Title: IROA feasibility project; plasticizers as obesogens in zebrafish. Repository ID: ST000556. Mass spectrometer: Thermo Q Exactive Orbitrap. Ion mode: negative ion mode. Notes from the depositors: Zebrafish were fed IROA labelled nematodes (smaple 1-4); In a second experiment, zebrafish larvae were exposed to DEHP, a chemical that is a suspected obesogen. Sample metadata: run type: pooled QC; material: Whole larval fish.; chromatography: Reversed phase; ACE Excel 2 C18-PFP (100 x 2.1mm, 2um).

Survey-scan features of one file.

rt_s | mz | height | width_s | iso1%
452 | 182.054 | 7.1e4 | 2 | -
453 | 169.051 | 1.6e5 | 2 | -
453 | 230.013 | 2.3e5 | 2 | 9
454 | 89.024 | 1.8e5 | 24 | 4
454 | 261.007 | 7.4e4 | 2 | -
454 | 242.943 | 2.0e5 | 77 | -
454 | 164.927 | 1.5e5 | 79 | -
455 | 172.098 | 1.1e5 | 2 | 9
455 | 309.119 | 6.6e4 | 2 | 13
455 | 222.077 | 3.3e5 | 2 | 13
455 | 180.973 | 1.3e5 | 79 | -
456 | 215.092 | 4.8e5 | 2 | 10
456 | 188.093 | 2.5e5 | 2 | -
456 | 199.058 | 2.5e5 | 2 | 6
456 | 171.067 | 1.9e5 | 2 | 7
456 | 246.992 | 9.6e4 | 2 | -
456 | 113.024 | 3.4e5 | 2 | 6
456 | 257.065 | 3.4e5 | 2 | 10
456 | 245.103 | 9.8e4 | 2 | 12
456 | 92.025 | 8.4e4 | 4 | -
456 | 319.035 | 6.5e4 | 2 | -
456 | 175.960 | 7.4e4 | 79 | -
456 | 270.989 | 6.4e4 | 2 | -
456 | 144.045 | 8.4e4 | 2 | -
457 | 168.067 | 1.1e5 | 2 | -
457 | 145.087 | 8.3e4 | 2 | -
457 | 92.025 | 8.4e4 | 3 | -
458 | 99.020 | 9.0e4 | 9 | -
458 | 200.986 | 7.7e4 | 3 | -
458 | 336.060 | 7.2e4 | 1 | -
458 | 260.033 | 7.0e4 | 1 | -
458 | 169.051 | 6.4e4 | 2 | -
458 | 230.103 | 2.0e5 | 2 | 8
458 | 335.136 | 1.0e5 | 2 | -
458 | 264.061 | 8.0e4 | 3 | -
458 | 227.104 | 7.3e4 | 2 | -
458 | 124.051 | 6.9e4 | 89 | -
458 | 270.146 | 6.2e4 | 1 | -
458 | 202.776 | 7.9e4 | 1 | -
458 | 187.061 | 7.2e4 | 2 | -
458 | 231.087 | 6.5e4 | 3 | -
458 | 413.209 | 3.0e5 | 2 | 40
458 | 152.047 | 1.4e5 | 85 | -
458 | 157.051 | 1.3e5 | 3 | -
458 | 203.384 | 1.3e5 | 1 | -
458 | 116.035 | 1.1e5 | 115 | -
458 | 214.446 | 7.9e4 | 1 | -
458 | 663.268 | 7.1e4 | 2 | -
459 | 260.125 | 2.3e5 | 2 | -
459 | 132.995 | 1.5e5 | 2 | -
459 | 215.125 | 1.2e5 | 2 | -
459 | 212.112 | 1.1e5 | 2 | -
459 | 293.115 | 1.1e5 | 2 | -
459 | 435.193 | 1.0e5 | 2 | -
459 | 252.106 | 9.8e4 | 2 | -
459 | 127.051 | 8.7e4 | 94 | -
459 | 97.040 | 7.6e4 | 36 | -
459 | 74.024 | 7.5e4 | 1 | -
459 | 273.097 | 6.8e4 | 2 | -
459 | 243.087 | 6.6e4 | 2 | -
459 | 417.205 | 3.9e5 | 2 | -
459 | 116.050 | 3.4e5 | 2 | -
459 | 205.096 | 2.9e5 | 2 | -
459 | 239.059 | 2.8e5 | 2 | 16
459 | 428.241 | 2.5e5 | 2 | -
459 | 215.116 | 2.0e5 | 2 | -
459 | 420.223 | 1.7e5 | 2 | -
459 | 289.122 | 1.5e5 | 2 | -
459 | 133.014 | 1.5e5 | 2 | -
459 | 439.189 | 1.4e5 | 2 | -
459 | 124.077 | 1.4e5 | 2 | -
459 | 491.127 | 1.2e5 | 3 | -
459 | 332.124 | 1.2e5 | 1 | -
459 | 259.119 | 1.2e5 | 2 | -
459 | 167.082 | 1.0e5 | 2 | -
459 | 242.078 | 1.0e5 | 2 | -
459 | 666.266 | 8.2e4 | 2 | -
459 | 201.077 | 7.2e4 | 2 | -
459 | 494.145 | 6.9e4 | 2 | 53
459 | 142.066 | 6.9e4 | 2 | -
459 | 159.093 | 6.9e4 | 2 | -
459 | 173.093 | 6.4e4 | 2 | -
459 | 443.211 | 4.2e5 | 2 | 20
459 | 175.097 | 4.1e5 | 2 | 9
459 | 210.088 | 3.8e5 | 2 | 5
459 | 249.087 | 2.7e5 | 2 | -
459 | 250.095 | 1.8e5 | 2 | -
459 | 450.226 | 1.0e5 | 2 | -
459 | 218.104 | 8.5e4 | 2 | -
459 | 113.060 | 8.5e4 | 3 | -
459 | 301.060 | 8.0e4 | 2 | -
459 | 451.229 | 4.2e5 | 3 | -
459 | 261.041 | 2.7e5 | 3 | 15
459 | 165.019 | 2.7e5 | 3 | 7
459 | 109.041 | 2.0e5 | 76 | -
459 | 502.159 | 1.7e5 | 3 | -
459 | 125.036 | 1.6e5 | 107 | -
459 | 122.036 | 1.6e5 | 93 | -
459 | 339.166 | 1.2e5 | 1 | -
459 | 660.246 | 9.9e4 | 2 | -
459 | 181.014 | 9.0e4 | 2 | -
459 | 112.999 | 7.7e4 | 51 | -
459 | 106.041 | 2.7e5 | 87 | -
459 | 216.124 | 1.3e5 | 2 | -
459 | 285.062 | 1.2e5 | 2 | -
459 | 140.047 | 8.8e4 | 73 | -
459 | 270.007 | 6.6e4 | 1 | -
459 | 95.025 | 6.4e4 | 37 | -
460 | 328.097 | 3.3e5 | 2 | 14
460 | 269.067 | 1.2e5 | 2 | -
460 | 281.102 | 1.2e5 | 3 | -
460 | 508.179 | 8.7e4 | 3 | 15
460 | 228.980 | 6.9e4 | 2 | -
460 | 261.135 | 1.7e5 | 2 | -
460 | 326.087 | 9.3e4 | 1 | -
460 | 222.992 | 7.6e4 | 2 | -
460 | 257.104 | 2.1e5 | 2 | 15
460 | 333.042 | 2.1e5 | 4 | 18
460 | 344.077 | 1.4e5 | 4 | -
460 | 144.045 | 1.1e5 | 2 | -
460 | 243.032 | 8.7e4 | 2 | -
460 | 202.072 | 7.4e4 | 2 | -
460 | 97.004 | 7.1e4 | 4 | -
461 | 339.057 | 9.6e4 | 3 | 20
461 | 247.028 | 1.1e5 | 2 | 12
461 | 375.155 | 6.6e4 | 2 | 23
461 | 245.103 | 1.7e5 | 2 | 12
461 | 92.025 | 8.3e4 | 12 | -
462 | 343.140 | 1.7e5 | 2 | 23
462 | 207.042 | 1.3e5 | 2 | 11
462 | 229.025 | 1.2e5 | 2 | 6
462 | 211.062 | 1.1e5 | 2 | 16
462 | 256.043 | 6.4e4 | 2 | -
462 | 301.025 | 3.8e5 | 2 | 12
462 | 307.041 | 2.0e5 | 2 | 14
462 | 217.072 | 1.9e5 | 2 | 14
462 | 365.120 | 1.2e5 | 1 | 20
462 | 369.012 | 8.9e4 | 2 | 13
462 | 109.066 | 6.4e4 | 2 | -
463 | 270.145 | 1.7e5 | 2 | -
463 | 259.109 | 1.0e5 | 2 | 18
463 | 262.128 | 9.2e4 | 2 | 17
463 | 182.046 | 8.3e4 | 2 | -
463 | 215.092 | 7.4e4 | 3 | 12
463 | 241.120 | 6.8e4 | 2 | -
463 | 138.056 | 2.4e5 | 2 | 7
463 | 184.062 | 6.7e4 | 2 | -
463 | 146.961 | 1.4e5 | 44 | -
464 | 201.077 | 1.2e5 | 2 | 10
465 | 172.097 | 5.0e5 | 2 | 10
465 | 157.051 | 1.3e5 | 3 | -
465 | 255.084 | 9.4e4 | 2 | 14
465 | 301.176 | 3.2e5 | 2 | 17
465 | 89.024 | 1.8e5 | 16 | -
465 | 141.056 | 8.0e4 | 2 | -
466 | 293.115 | 2.7e5 | 2 | 15
466 | 257.102 | 7.4e4 | 3 | 15
467 | 145.087 | 4.6e5 | 2 | 8
467 | 353.145 | 8.9e4 | 2 | 17
467 | 198.936 | 8.0e4 | 44 | -
467 | 213.076 | 6.2e4 | 4 | -
467 | 190.928 | 1.2e5 | 44 | -
467 | 229.107 | 1.1e5 | 3 | 12
467 | 303.144 | 6.7e4 | 3 | 20
467 | 330.029 | 8.5e4 | 2 | 14
468 | 276.001 | 3.6e5 | 2 | 11
468 | 252.087 | 9.8e4 | 2 | 13
468 | 316.084 | 7.2e4 | 2 | 14
468 | 129.019 | 1.9e5 | 2 | 6
468 | 199.058 | 1.5e5 | 3 | 6
468 | 301.090 | 1.5e5 | 2 | 12
469 | 261.007 | 3.6e5 | 2 | 10
469 | 248.960 | 6.8e4 | 15 | -
470 | 218.997 | 7.7e4 | 2 | 7
471 | 201.077 | 1.6e5 | 3 | 9
471 | 300.019 | 1.5e5 | 2 | 15
471 | 184.097 | 9.6e4 | 2 | 9
471 | 203.092 | 6.5e4 | 2 | -
471 | 241.119 | 3.2e5 | 2 | 11
471 | 228.981 | 3.4e5 | 2 | 9
471 | 230.997 | 2.6e5 | 2 | 7
471 | 97.066 | 9.6e4 | 2 | -
471 | 227.054 | 6.9e4 | 2 | -
471 | 115.076 | 6.5e4 | 2 | -
472 | 243.018 | 3.0e5 | 2 | 9
472 | 249.035 | 1.7e5 | 2 | 10
472 | 341.122 | 9.3e4 | 2 | 14
472 | 233.013 | 8.6e4 | 2 | -
472 | 311.005 | 7.4e4 | 2 | 13
472 | 158.082 | 2.6e5 | 2 | -
473 | 183.066 | 1.5e5 | 2 | 10
473 | 189.113 | 1.5e5 | 2 | 9
474 | 169.051 | 9.0e4 | 2 | -
474 | 125.061 | 8.1e4 | 2 | -
474 | 113.989 | 7.5e4 | 45 | -
474 | 297.096 | 5.3e5 | 2 | 12
474 | 275.023 | 2.0e5 | 2 | -
474 | 359.066 | 1.0e5 | 2 | 14
474 | 287.067 | 6.4e4 | 2 | -
475 | 265.085 | 2.6e5 | 2 | 13
475 | 190.051 | 2.5e5 | 2 | 11
475 | 337.175 | 1.3e5 | 2 | 20
475 | 215.092 | 1.2e5 | 3 | 9
475 | 227.002 | 3.0e5 | 2 | 9
475 | 408.165 | 1.2e5 | 2 | 25
475 | 430.147 | 6.6e4 | 1 | -
475 | 203.001 | 1.8e5 | 2 | 9
475 | 263.028 | 9.5e4 | 3 | -
475 | 92.025 | 7.6e4 | 4 | -
476 | 230.997 | 9.2e4 | 2 | -
476 | 379.090 | 3.9e5 | 2 | 21
476 | 357.109 | 3.5e5 | 2 | 19
476 | 137.024 | 3.1e5 | 2 | -
476 | 236.009 | 2.4e5 | 2 | 10
476 | 314.026 | 1.5e5 | 2 | 13
476 | 290.029 | 9.2e4 | 2 | -
476 | 178.298 | 7.8e4 | 1 | -
476 | 308.010 | 3.3e5 | 2 | 15
476 | 160.842 | 2.6e5 | 2 | -
476 | 162.839 | 2.1e5 | 2 | -
476 | 214.028 | 1.2e5 | 2 | 17
476 | 375.995 | 7.8e4 | 2 | 17
476 | 164.836 | 6.6e4 | 2 | -
477 | 464.145 | 1.1e5 | 2 | 24
477 | 189.114 | 1.1e5 | 2 | 11
477 | 119.050 | 7.8e4 | 2 | -
477 | 397.172 | 6.9e4 | 2 | 21
477 | 145.062 | 2.2e5 | 2 | 6
477 | 181.050 | 1.7e5 | 2 | -
477 | 127.076 | 9.8e4 | 2 | -
477 | 321.061 | 7.3e4 | 2 | -
477 | 393.060 | 1.2e5 | 2 | 18
477 | 527.213 | 1.1e5 | 2 | 35
477 | 353.098 | 9.8e4 | 2 | 22
477 | 399.078 | 8.3e4 | 2 | -
477 | 239.998 | 7.7e4 | 2 | -
478 | 243.171 | 1.8e5 | 2 | 14
478 | 261.007 | 1.6e5 | 2 | 12
478 | 157.050 | 6.5e4 | 3 | -
478 | 126.002 | 1.2e5 | 2 | -
478 | 169.992 | 1.8e5 | 2 | 6
478 | 239.090 | 1.5e5 | 2 | 10
479 | 199.058 | 1.7e5 | 3 | -
479 | 143.071 | 7.4e4 | 3 | -
479 | 233.013 | 2.2e5 | 2 | 10
479 | 333.050 | 1.1e5 | 2 | 7
479 | 245.012 | 3.3e5 | 2 | 8
479 | 83.050 | 2.4e5 | 2 | 7
479 | 438.083 | 1.2e5 | 2 | 23
479 | 323.979 | 1.0e5 | 2 | 7
479 | 296.979 | 8.6e4 | 3 | -
479 | 239.070 | 7.1e4 | 2 | -
479 | 160.842 | 3.3e5 | 2 | -
479 | 341.959 | 2.4e5 | 2 | -
479 | 142.066 | 2.0e5 | 2 | -
479 | 291.135 | 1.9e5 | 2 | 18
479 | 269.962 | 1.7e5 | 3 | 14
479 | 210.994 | 1.5e5 | 3 | -
479 | 458.140 | 1.1e5 | 2 | 22
479 | 167.071 | 1.1e5 | 2 | 5
479 | 425.011 | 1.0e5 | 2 | 22
479 | 164.836 | 9.2e4 | 2 | -
479 | 291.959 | 9.0e4 | 2 | -
479 | 183.066 | 8.1e4 | 2 | -
479 | 127.040 | 7.3e4 | 2 | -
479 | 366.061 | 6.3e4 | 2 | 13
479 | 470.069 | 6.2e4 | 2 | 24
480 | 79.956 | 3.7e5 | 2 | -
480 | 162.839 | 2.9e5 | 2 | -
480 | 129.019 | 2.1e5 | 2 | 8
480 | 233.103 | 1.6e5 | 2 | 11
480 | 132.044 | 1.1e5 | 2 | -
480 | 347.978 | 2.1e5 | 2 | 12
480 | 254.074 | 6.5e4 | 2 | 30
480 | 212.325 | 6.4e4 | 2 | -
480 | 229.107 | 3.3e5 | 2 | 12
481 | 201.077 | 2.1e5 | 2 | 8
481 | 185.027 | 2.5e5 | 3 | 9
482 | 157.087 | 2.6e5 | 2 | 9
482 | 215.001 | 2.0e5 | 5 | -
482 | 89.024 | 1.6e5 | 28 | -
482 | 241.108 | 8.6e4 | 2 | 14
482 | 159.066 | 1.1e5 | 3 | 9
482 | 318.084 | 6.4e4 | 2 | 15
483 | 189.113 | 4.2e5 | 2 | 11
483 | 230.997 | 1.9e5 | 3 | 9
483 | 357.083 | 6.4e4 | 2 | 17
484 | 241.120 | 3.6e5 | 2 | 12
484 | 258.991 | 2.2e5 | 2 | 12
484 | 151.040 | 7.8e4 | 2 | -
484 | 145.087 | 1.9e5 | 2 | 7
484 | 275.023 | 8.2e4 | 2 | 12
485 | 141.056 | 1.2e5 | 2 | -
485 | 271.080 | 4.8e5 | 2 | 12
485 | 83.050 | 1.6e5 | 2 | 5
485 | 333.050 | 8.5e4 | 2 | 13
485 | 199.058 | 8.2e4 | 2 | -
485 | 92.025 | 7.1e4 | 15 | -
485 | 339.068 | 7.0e4 | 2 | -
486 | 217.108 | 3.1e5 | 2 | 12
486 | 141.092 | 4.9e5 | 2 | 9
486 | 315.039 | 3.7e5 | 2 | 13
486 | 321.056 | 1.8e5 | 2 | 11
486 | 383.027 | 8.5e4 | 2 | 7
486 | 242.013 | 7.0e4 | 2 | -
487 | 273.008 | 3.6e5 | 2 | 11
487 | 231.087 | 3.3e5 | 2 | 13
487 | 221.059 | 1.8e5 | 2 | 11
487 | 371.170 | 1.5e5 | 1 | 18
487 | 180.066 | 7.5e4 | 2 | -
487 | 243.039 | 6.4e4 | 2 | -
487 | 127.076 | 1.2e5 | 2 | 6
487 | 171.067 | 1.2e5 | 3 | -
487 | 401.170 | 6.3e4 | 1 | 29
487 | 157.087 | 3.0e5 | 3 | 9
487 | 153.019 | 2.4e5 | 2 | 7
487 | 243.171 | 2.3e5 | 2 | 12
487 | 201.077 | 1.3e5 | 2 | 10
487 | 286.089 | 1.0e5 | 2 | 16
488 | 283.070 | 3.5e5 | 2 | 18
488 | 294.107 | 2.3e5 | 2 | -
488 | 225.116 | 1.7e5 | 2 | -
488 | 243.135 | 1.3e5 | 2 | 11
488 | 345.041 | 6.7e4 | 2 | 24
488 | 251.053 | 1.1e5 | 2 | 14
488 | 92.007 | 8.7e4 | 29 | -
489 | 185.027 | 7.4e4 | 2 | -
489 | 261.135 | 3.8e5 | 2 | 14
489 | 213.018 | 1.9e5 | 2 | 9
489 | 242.996 | 9.7e4 | 3 | 14
490 | 230.140 | 4.4e5 | 2 | 12
490 | 201.113 | 1.8e5 | 2 | 11
490 | 213.963 | 8.3e4 | 2 | -
490 | 189.113 | 2.2e5 | 2 | 12
490 | 243.124 | 9.0e4 | 2 | 14
491 | 281.150 | 7.9e4 | 2 | 19
491 | 121.030 | 1.3e5 | 4 | -
491 | 233.006 | 6.6e4 | 2 | -
492 | 164.927 | 1.7e5 | 43 | -
492 | 345.156 | 9.5e4 | 3 | 21
492 | 263.022 | 8.1e4 | 2 | 11
493 | 190.991 | 1.6e5 | 3 | 20
493 | 215.092 | 1.1e5 | 3 | 12
493 | 259.119 | 6.7e4 | 2 | 11
493 | 245.012 | 9.9e4 | 2 | 9
494 | 251.054 | 2.6e5 | 2 | 12
494 | 313.023 | 6.4e4 | 2 | 14
494 | 240.086 | 1.0e5 | 2 | 10
494 | 175.097 | 1.4e5 | 2 | 8
495 | 140.072 | 2.0e5 | 2 | 8
495 | 145.087 | 1.4e5 | 2 | 8
495 | 229.107 | 7.1e4 | 3 | 16
496 | 241.108 | 9.7e4 | 5 | 16
496 | 158.082 | 8.0e4 | 3 | 10
496 | 146.939 | 1.0e5 | 44 | -
497 | 261.124 | 1.3e5 | 2 | 15
497 | 185.082 | 1.2e5 | 2 | 10
497 | 287.024 | 3.3e5 | 2 | 12
497 | 270.989 | 6.2e4 | 3 | -
498 | 123.044 | 8.1e4 | 3 | -
498 | 164.957 | 6.9e4 | 44 | -
498 | 182.082 | 6.5e4 | 2 | -
498 | 99.008 | 4.6e5 | 2 | 6
498 | 271.080 | 3.6e5 | 2 | 11
498 | 243.124 | 1.7e5 | 2 | 14
498 | 184.097 | 1.1e5 | 2 | 10
498 | 333.050 | 6.8e4 | 2 | 14
499 | 189.114 | 9.0e4 | 2 | 11
499 | 279.989 | 7.3e4 | 2 | -
500 | 151.040 | 1.3e5 | 2 | -
500 | 429.159 | 8.8e4 | 2 | 22
500 | 107.050 | 8.5e4 | 2 | 9
500 | 247.119 | 2.4e5 | 2 | 13
500 | 202.109 | 1.7e5 | 2 | 10
501 | 102.956 | 1.7e5 | 24 | -
501 | 325.096 | 6.4e4 | 3 | 15
501 | 159.102 | 6.2e4 | 2 | 9
502 | 242.943 | 2.5e5 | 17 | -
502 | 180.973 | 1.5e5 | 28 | -
502 | 248.960 | 8.2e4 | 24 | -
502 | 175.960 | 8.5e4 | 44 | -
502 | 290.060 | 7.8e4 | 2 | 16
502 | 194.046 | 6.8e4 | 2 | 10
503 | 171.067 | 2.8e5 | 2 | 10
503 | 243.032 | 1.3e5 | 3 | 12
503 | 127.077 | 1.0e5 | 2 | 9
503 | 104.954 | 6.7e4 | 24 | -
503 | 137.024 | 1.1e5 | 2 | -
503 | 274.112 | 9.6e4 | 2 | -
504 | 158.979 | 1.0e5 | 44 | -
504 | 153.019 | 6.9e4 | 2 | -
504 | 322.982 | 2.1e5 | 1 | -
504 | 240.981 | 8.5e4 | 1 | -
504 | 271.985 | 8.3e4 | 1 | -
504 | 317.123 | 6.6e4 | 2 | -
504 | 275.114 | 9.5e4 | 2 | -
504 | 203.082 | 6.6e4 | 2 | -
504 | 316.965 | 4.6e5 | 4 | -
504 | 187.273 | 4.6e5 | 1 | -
505 | 199.805 | 4.1e5 | 2 | -
